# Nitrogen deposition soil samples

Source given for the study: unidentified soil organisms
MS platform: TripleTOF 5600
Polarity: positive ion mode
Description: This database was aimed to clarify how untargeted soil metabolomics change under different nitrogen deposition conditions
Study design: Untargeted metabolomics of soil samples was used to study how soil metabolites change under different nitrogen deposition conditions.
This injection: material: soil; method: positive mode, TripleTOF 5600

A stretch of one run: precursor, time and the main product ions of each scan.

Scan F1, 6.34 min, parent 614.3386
80.050:4 336.256:12 357.069:7 491.288:6 509.271:10 509.301:12 527.300:56 573.310:100 591.314:23 614.337:5

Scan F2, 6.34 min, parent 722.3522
137.057:12 163.080:11 187.083:9 189.092:12 217.088:19 277.088:11 395.170:6 419.117:9 483.182:100 483.195:23 585.232:57 722.349:46

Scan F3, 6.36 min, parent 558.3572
218.974:100 501.228:76

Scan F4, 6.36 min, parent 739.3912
95.091:12 299.213:14 389.259:8 704.319:43 739.395:100

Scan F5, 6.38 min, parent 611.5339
73.047:4 121.107:4 123.120:7 173.137:12 221.082:8 222.189:12 261.226:16 263.236:9 278.249:31 280.267:13 298.278:22 316.229:100 318.269:7 356.062:5 485.290:9 576.364:6

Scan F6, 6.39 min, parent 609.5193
73.049:11 81.069:15 95.086:19 109.103:36 163.153:8 178.170:9 210.188:14 261.221:53 262.217:26 278.250:100 279.236:22 279.255:16 294.244:22 296.261:34 316.222:26 316.233:55 355.073:46 355.091:31

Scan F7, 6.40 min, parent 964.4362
69.035:4 155.070:14 241.109:9 327.147:11 345.154:4 413.185:6 499.203:2 499.221:3 517.221:2 517.243:3 585.248:5 603.275:2 689.296:2 843.365:3 947.385:2 947.421:4 947.477:2 964.444:100

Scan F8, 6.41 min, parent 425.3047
69.072:15 81.070:4 99.090:13 135.118:5 202.079:6 231.080:27 249.160:7 250.057:7 291.100:91 292.105:30 293.076:31 323.130:100

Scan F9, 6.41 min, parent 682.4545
119.090:16 127.111:6 141.125:18 177.162:20 261.223:40 278.255:74 311.240:17 338.261:27 351.282:41 419.323:60 437.327:31 437.348:72 437.365:46 455.336:21 455.358:100 646.632:100

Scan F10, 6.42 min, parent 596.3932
163.074:30 197.128:9 201.106:18 318.244:100

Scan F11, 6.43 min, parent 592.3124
57.079:11 85.068:5 85.073:14 91.055:14 101.059:10 105.072:25 147.082:18 162.068:12 163.150:6 177.051:7 211.064:21 233.156:15 261.230:40 278.245:33 279.252:49 307.107:17 317.136:100 441.188:93

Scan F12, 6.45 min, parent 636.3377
247.080:4 262.094:5 291.087:6 291.115:8 323.126:5 323.268:5 337.120:7 341.223:8 383.147:100 485.220:51 485.247:6 624.374:48

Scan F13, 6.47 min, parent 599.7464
83.050:100 97.029:24 101.061:20 194.998:15 227.092:53 249.052:19 281.071:20 327.145:47 399.112:18 411.112:18 411.133:25 425.118:34 426.122:16 436.663:22 499.660:26 500.170:21 511.186:16 529.189:27

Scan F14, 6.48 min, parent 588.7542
55.057:20 81.033:4 82.038:4 83.050:100 84.052:7 101.059:12 109.030:9 127.040:14 209.078:26 227.090:72 228.096:8 245.103:51 327.142:49 328.139:5 453.177:4 471.169:7 471.201:9 489.190:23

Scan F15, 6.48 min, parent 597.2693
55.058:7 83.050:100 97.029:9 101.061:18 127.039:8 209.082:19 227.092:88 228.098:8 245.103:66 309.134:17 327.144:78 328.149:7 453.179:6 471.188:10 489.196:35 490.200:6 507.211:5 571.243:4

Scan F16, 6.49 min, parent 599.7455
55.057:11 83.050:100 97.029:18 101.060:11 139.007:10 227.093:53 235.029:15 281.068:14 309.134:10 327.145:54 349.124:16 399.108:13 409.145:13 411.129:20 425.116:26 426.106:12 499.156:10 499.668:32

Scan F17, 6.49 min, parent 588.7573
55.057:9 81.034:6 83.050:100 97.029:7 101.060:17 109.030:10 127.038:9 209.084:19 227.092:83 245.101:58 294.238:6 309.131:19 327.140:56 328.151:5 453.174:6 471.189:17 489.200:22 490.196:12

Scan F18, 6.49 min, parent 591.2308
83.050:56 97.028:13 101.059:10 227.092:26 265.093:14 267.068:11 296.255:10 313.082:17 327.089:14 327.151:15 349.110:15 381.142:19 409.135:100 428.164:11 469.140:11 491.160:15 574.303:9 591.226:43

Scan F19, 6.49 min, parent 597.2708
55.057:9 83.050:100 97.029:8 101.060:16 127.040:9 209.081:17 210.086:5 227.091:87 228.095:6 245.102:54 309.135:15 327.145:68 328.151:9 453.174:10 471.188:10 489.197:28 507.205:5 571.235:5

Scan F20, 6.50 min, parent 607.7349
83.050:100 101.060:20 127.036:13 194.997:22 209.079:14 213.043:17 227.094:80 271.010:13 283.014:36 309.130:31 327.136:53 383.063:19 415.095:24 441.090:41 443.073:12 443.084:50 503.102:13 599.222:36

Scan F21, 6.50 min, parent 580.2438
55.057:15 81.033:7 83.049:100 85.028:7 97.028:13 101.061:17 127.040:13 209.079:14 227.092:76 228.096:15 245.101:56 246.100:6 263.111:14 309.137:9 327.141:39 471.195:13 489.186:17 489.212:21

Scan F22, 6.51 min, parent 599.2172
83.050:23 97.030:5 139.008:5 227.094:11 281.070:10 283.051:7 287.113:6 309.062:7 327.142:10 336.098:9 343.072:9 399.115:13 425.114:17 436.143:4 499.165:24 499.665:7 549.181:5 599.215:100

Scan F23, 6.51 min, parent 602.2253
83.049:7 86.099:16 139.009:8 199.184:6 227.175:19 249.164:8 263.141:25 277.155:32 303.213:7 317.208:7 376.209:6 376.220:10 489.305:41 503.288:6 557.366:7 574.410:6 599.735:5 602.225:100

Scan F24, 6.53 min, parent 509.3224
173.137:5 509.328:100

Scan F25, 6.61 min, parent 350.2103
80.059:56 81.020:19 87.064:19 115.054:67 145.065:100 171.118:81

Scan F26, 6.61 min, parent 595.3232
132.103:8 133.063:6 181.095:5 245.223:8 267.006:9 280.265:14 300.249:9 302.307:100 302.323:13 316.213:6 318.243:13

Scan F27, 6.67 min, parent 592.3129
57.073:8 96.089:4 133.067:9 181.082:11 191.065:17 209.080:100 261.221:10 262.231:10 277.212:5 278.221:24 279.238:27 280.256:14 293.139:64 294.240:14 321.256:15 423.188:13 575.310:10

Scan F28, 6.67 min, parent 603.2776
85.068:4 123.044:10 191.068:65 209.082:100 245.079:21 293.133:38 294.231:100 307.187:8 334.241:33

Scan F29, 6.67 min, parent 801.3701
69.035:61 87.047:4 155.072:100 156.070:12 173.081:17 191.096:9 241.110:64 259.114:28 327.147:40 345.157:65 431.184:10 431.205:20 505.009:28 517.221:22 603.264:47

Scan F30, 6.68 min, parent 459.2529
93.070:1 133.061:2 135.080:2 163.112:4 163.151:3 185.130:1 201.135:2 204.183:2 213.129:22 215.144:12 217.119:6 231.137:10 287.145:2 291.142:7 371.175:2 423.262:2 423.307:8 459.253:100

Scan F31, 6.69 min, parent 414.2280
91.055:30 100.110:8 107.086:5 119.086:100 129.060:18 135.082:24 157.101:20 200.071:67 267.007:17 396.245:42 397.240:42

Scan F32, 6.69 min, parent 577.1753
81.070:3 131.051:18 147.045:4 263.231:3 280.263:7 291.192:6 314.111:6 426.187:7 490.148:4 517.146:4 534.155:68 546.171:10 549.183:43 577.183:100

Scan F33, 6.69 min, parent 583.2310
131.048:8 163.074:9 165.162:3 280.262:6 290.268:16 299.083:8 315.099:8 477.209:5 481.165:16 583.223:100

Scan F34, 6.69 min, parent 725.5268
271.245:6 385.311:7 453.339:7 510.380:12 552.424:16 609.416:17 663.485:13 680.465:4 680.513:4 707.398:27 708.484:100 708.513:52 708.537:14

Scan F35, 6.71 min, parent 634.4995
141.071:4 279.227:6 320.255:100 336.125:9 337.233:30 366.306:14 634.508:24

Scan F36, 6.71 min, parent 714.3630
107.050:10 133.063:4 145.063:9 163.077:29 171.078:5 189.095:11 207.104:4 251.103:5 269.118:4 307.142:6 323.131:5 325.136:5 325.153:5 353.158:5 573.283:4 679.312:7 696.419:7 714.360:100

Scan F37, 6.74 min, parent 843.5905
298.200:5 318.247:12 332.201:7 445.271:5 445.288:8 530.372:11 558.364:100 575.358:24

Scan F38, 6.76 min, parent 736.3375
69.036:31 129.056:57 155.065:86 155.075:31 181.087:17 395.185:100 736.326:68

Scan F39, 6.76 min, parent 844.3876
69.036:22 155.070:100 173.077:21 241.107:40 241.116:25 345.150:18 346.169:13 413.180:38 431.194:19 445.286:29 499.221:24 555.196:17 558.360:38 558.377:28 559.374:89 576.363:48 603.273:18 671.285:14

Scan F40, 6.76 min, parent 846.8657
69.035:25 69.039:14 155.069:73 173.082:16 241.109:34 307.152:35 345.164:14 367.127:15 471.178:12 558.382:18 559.374:97 577.365:18 577.390:14 625.259:48 711.287:15 797.298:27 815.350:27 846.867:100

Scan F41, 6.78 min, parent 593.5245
81.071:4 123.115:5 261.219:10 278.247:5 279.233:58 280.263:13 296.257:100

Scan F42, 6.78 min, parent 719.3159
69.036:4 121.102:2 320.248:18 320.270:14 385.333:8 662.287:8 666.600:5 702.405:11 719.306:100

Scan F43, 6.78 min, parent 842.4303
137.058:11 161.056:8 185.062:16 193.087:8 215.074:7 217.080:28 261.089:7 279.232:8 280.265:15 296.257:10 323.127:19 411.151:12 425.191:9 483.179:38 483.198:25 585.246:100 687.300:24 687.318:100

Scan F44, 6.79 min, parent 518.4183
223.169:100 247.127:4 279.234:15 296.256:12

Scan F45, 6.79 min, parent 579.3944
179.081:5 223.167:9 291.165:100 309.150:10 309.176:58 526.375:13 579.391:50

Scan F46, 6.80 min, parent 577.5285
83.088:7 95.086:5 109.101:5 175.146:16 238.215:17 245.215:13 245.231:18 263.239:29 280.268:100 307.159:53 321.261:11

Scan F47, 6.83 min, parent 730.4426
67.056:10 95.089:13 111.080:9 119.088:36 165.127:11 177.123:8 187.153:11 233.222:19 243.220:13 251.233:26 261.219:10 263.231:8 279.232:97 280.265:70 296.243:14 296.256:100 318.240:26 433.182:17

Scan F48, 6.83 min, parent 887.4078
69.035:34 155.071:100 173.084:14 241.105:62 259.118:25 327.146:43 345.153:39 449.210:12 499.203:15 517.209:14 517.225:28 572.384:16 575.309:23 590.459:20 689.290:29 740.836:19 783.854:15 879.387:49

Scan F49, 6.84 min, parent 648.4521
245.199:5 252.067:5 280.264:23 292.261:7 318.240:100 320.258:23 320.287:7 333.179:17 334.220:8 335.194:7 336.234:7 351.099:6 351.214:17 351.329:35 353.202:13

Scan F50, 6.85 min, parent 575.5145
79.056:4 81.070:8 93.069:7 109.097:8 111.116:5 121.100:7 243.224:9 245.226:26 261.211:5 261.221:34 263.236:29 278.232:13 278.252:35 279.241:8 280.156:5 280.261:100

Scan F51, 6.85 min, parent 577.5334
69.071:5 95.087:5 140.110:8 149.128:4 245.228:32 263.242:29 278.253:16 279.237:6 280.268:100 281.267:25 296.257:9 559.440:8

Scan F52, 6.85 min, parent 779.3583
69.035:13 155.069:12 318.239:5 319.240:17 320.225:5 320.257:100

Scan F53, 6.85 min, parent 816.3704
145.069:32 163.077:76 219.106:29 237.091:41 280.272:100 770.390:55 781.315:19

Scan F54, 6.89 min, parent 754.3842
161.133:5 280.266:10 296.253:6 316.264:4 318.245:11 344.254:8 393.125:17 411.147:6 456.295:8 457.266:11 681.239:5 698.229:5 736.381:100 736.452:5

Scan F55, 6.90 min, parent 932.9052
69.035:10 155.070:22 156.076:2 161.067:2 173.081:2 241.110:12 321.133:2 327.141:9 345.151:8 635.477:2 643.270:7 797.297:5 901.357:11 932.905:100

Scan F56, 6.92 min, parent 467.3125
95.085:4 147.117:5 151.075:5 159.119:20 177.127:16 219.104:24 225.133:6 261.146:20 393.125:48 421.296:25 426.350:91 431.354:8 449.296:26 467.311:100

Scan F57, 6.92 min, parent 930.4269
69.035:25 155.068:100 241.104:38 242.105:6 259.116:22 327.145:43 345.149:15 345.164:11 431.190:12 449.212:4 499.207:35 517.218:4 635.267:15 853.508:23 894.586:23 930.436:87

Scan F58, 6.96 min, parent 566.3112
93.071:21 105.072:44 107.050:96 121.062:24 121.101:24 135.076:25 145.066:69 147.081:100 149.023:26 163.074:18 171.083:28 192.088:30 219.096:32 237.149:99 280.251:90 280.271:72 307.141:25 325.142:39

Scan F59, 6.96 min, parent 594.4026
109.106:9 127.113:7 128.120:6 169.122:10 178.175:6 195.141:8 261.223:11 262.222:7 263.239:8 264.240:10 279.236:54 280.233:70 280.264:22 281.270:22 296.260:100 297.262:97 493.343:6 535.373:7

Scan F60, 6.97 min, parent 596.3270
245.227:7 246.234:5 263.238:9 264.244:5 280.261:21 281.269:32 318.241:100 493.306:5 511.312:5 555.290:6

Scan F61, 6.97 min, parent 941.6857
133.102:6 177.051:17 201.168:11 203.178:8 233.191:9 395.292:6 407.309:15 407.332:32 407.362:6 409.346:22 425.318:6 425.340:21 435.328:12 453.339:100 471.319:5 471.346:33 471.367:17 941.699:23

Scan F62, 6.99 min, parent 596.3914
246.231:4 263.243:4 279.232:5 280.265:19 281.267:16 318.241:100 511.292:4 555.302:5

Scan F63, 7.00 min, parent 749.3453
69.035:31 155.069:57 241.110:32 311.053:8 318.244:90 327.138:10 367.115:12 383.142:15 383.156:10 409.134:21 423.285:15 431.189:10 577.547:8 603.251:8 689.319:8 713.400:11 731.409:20 749.351:100

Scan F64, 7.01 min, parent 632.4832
279.230:6 296.263:5 318.241:100 319.243:5 319.256:7 320.257:6 335.217:23 337.257:8 383.256:4 490.354:5 632.476:31

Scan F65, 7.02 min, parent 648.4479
161.057:9 280.267:6 318.243:44 319.230:9 334.219:25 335.186:22 351.272:24 353.120:10 353.137:58 353.198:100 353.227:10 370.183:7 371.209:10 408.216:10 501.302:31 620.392:4 630.425:22 648.443:57

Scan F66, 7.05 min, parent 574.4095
149.025:100 205.086:48 279.160:92 279.233:20 296.259:44

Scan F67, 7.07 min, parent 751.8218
69.034:71 155.071:100 195.067:12 259.113:7 281.097:25 297.057:9 297.068:16 367.142:28 383.093:31 450.160:18 453.169:27 456.255:18 487.117:9 539.203:7 625.256:89 665.735:16 735.484:23 751.832:75

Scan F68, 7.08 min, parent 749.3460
69.035:63 155.070:100 173.079:6 241.107:54 259.116:12 327.144:24 345.154:15 413.192:13 431.181:36 432.186:9 449.215:14 499.221:18 517.232:26 535.228:5 585.249:8 741.345:6 749.347:65

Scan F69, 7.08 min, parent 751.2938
69.036:16 155.071:16 211.030:5 241.104:5 296.247:6 297.063:6 297.071:6 297.260:8 383.100:13 401.131:5 453.173:22 454.157:7 469.141:4 555.161:11 557.210:5 711.282:12 749.328:28 751.289:100

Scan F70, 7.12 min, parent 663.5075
296.257:7 302.230:20 318.244:6 319.242:7 320.215:5 320.253:6 348.242:100 364.230:7 365.231:10 365.287:6 365.342:4 366.247:66 366.300:31 469.331:25 581.488:9 617.514:42 645.462:4 663.515:6

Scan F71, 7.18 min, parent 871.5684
193.088:7 278.245:6 279.232:10 296.260:100 323.126:5 425.207:5 457.222:13 577.391:6

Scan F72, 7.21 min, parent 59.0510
42.013:11 43.021:100 44.027:4

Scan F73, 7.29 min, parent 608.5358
233.228:7 261.223:5 279.232:20 295.228:5 296.258:100

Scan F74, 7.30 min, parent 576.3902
81.070:30 109.101:27 161.062:44 179.068:22 193.079:27 279.234:43 280.264:100 291.103:70 296.253:48 297.275:22 298.268:26 323.133:69 457.298:65 487.418:79 505.413:29 523.429:70 559.404:42 559.458:45
